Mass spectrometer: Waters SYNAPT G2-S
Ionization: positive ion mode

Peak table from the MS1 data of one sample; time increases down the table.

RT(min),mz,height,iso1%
6.62,740.463,1.2e3,28
6.62,381.197,1.1e3,32
6.62,362.222,1.0e3,-
6.62,174.128,7.7e2,-
6.62,381.726,7.4e2,-
6.62,195.912,6.7e2,-
6.62,267.157,5.1e2,-
6.62,394.218,4.6e2,-
6.62,768.494,4.6e2,-
6.62,370.736,4.3e2,-
6.62,332.243,3.9e2,-
6.62,715.370,3.4e2,-
6.62,155.976,2.9e2,-
6.62,297.875,2.3e2,-
6.62,121.967,2.3e2,-
6.65,583.330,2.7e3,-
6.65,578.374,1.4e3,-
6.65,599.304,1.0e3,-
6.65,436.227,7.2e2,-
6.65,130.008,6.3e2,-
6.65,561.348,6.0e2,-
6.65,258.887,4.2e2,-
6.65,268.911,4.0e2,-
6.65,299.109,3.4e2,-
6.65,416.231,3.3e2,-
6.65,545.283,2.6e2,-
6.65,210.116,2.2e2,-
6.65,220.919,1.8e2,-
6.65,163.060,1.7e2,-
6.65,309.204,1.7e2,-
6.66,789.445,2.0e3,43
6.66,414.203,1.6e3,62
6.66,403.210,1.2e3,40
6.66,805.418,1.1e3,-
6.66,120.024,1.1e3,-
6.66,392.749,8.8e2,41
6.66,241.069,6.5e2,-
6.66,146.961,5.7e2,-
6.66,167.917,5.5e2,-
6.66,715.200,4.8e2,81
6.66,806.434,4.6e2,-
6.66,597.306,4.5e2,-
6.66,812.518,3.9e2,-
6.66,391.194,3.6e2,-
6.66,435.208,2.7e2,-
6.66,592.357,2.6e2,-
6.66,254.142,2.3e2,-
6.66,207.098,2.1e2,-
6.66,187.003,1.7e2,-
6.68,395.226,2.2e3,45
6.68,384.235,1.8e3,46
6.68,403.740,1.3e3,45
6.68,784.490,8.4e2,-
6.68,321.130,5.9e2,-
6.68,125.986,5.8e2,-
6.68,247.086,5.0e2,-
6.68,715.028,4.8e2,82
6.68,100.957,4.2e2,-
6.68,337.105,4.0e2,-
6.68,567.299,3.9e2,-
6.68,466.226,3.9e2,-
6.68,317.194,3.5e2,-
6.68,279.865,2.3e2,-
6.68,111.985,2.0e2,-
6.70,340.259,7.2e2,-
6.70,170.097,3.7e2,-
6.70,438.244,3.3e2,-
6.70,146.980,2.8e2,-
6.71,627.356,2.1e3,25
6.71,425.752,2.0e3,42
6.71,417.239,1.9e3,-
6.71,833.471,1.8e3,47
6.71,436.216,1.8e3,35
6.71,406.248,1.7e3,36
6.71,622.400,1.2e3,-
6.71,190.934,1.2e3,-
6.71,849.445,1.1e3,-
6.71,425.223,1.0e3,40
6.71,325.172,9.9e2,-
6.71,414.761,9.6e2,-
6.71,643.329,8.3e2,-
6.71,828.518,6.2e2,-
6.71,423.275,5.4e2,-
6.71,589.313,5.0e2,-
6.71,433.742,4.7e2,-
6.71,413.206,4.3e2,-
6.71,444.206,3.6e2,-
6.71,362.240,3.1e2,-
6.71,129.953,2.3e2,-
6.71,199.126,2.1e2,-
6.71,162.100,2.0e2,-
6.71,606.376,2.0e2,-
6.73,145.035,6.8e2,-
6.73,611.324,5.7e2,-
6.73,111.969,5.0e2,-
6.73,608.847,2.4e2,-
6.73,218.928,2.4e2,-
6.73,258.149,2.3e2,-
6.73,184.885,2.3e2,-
6.73,165.991,2.2e2,-
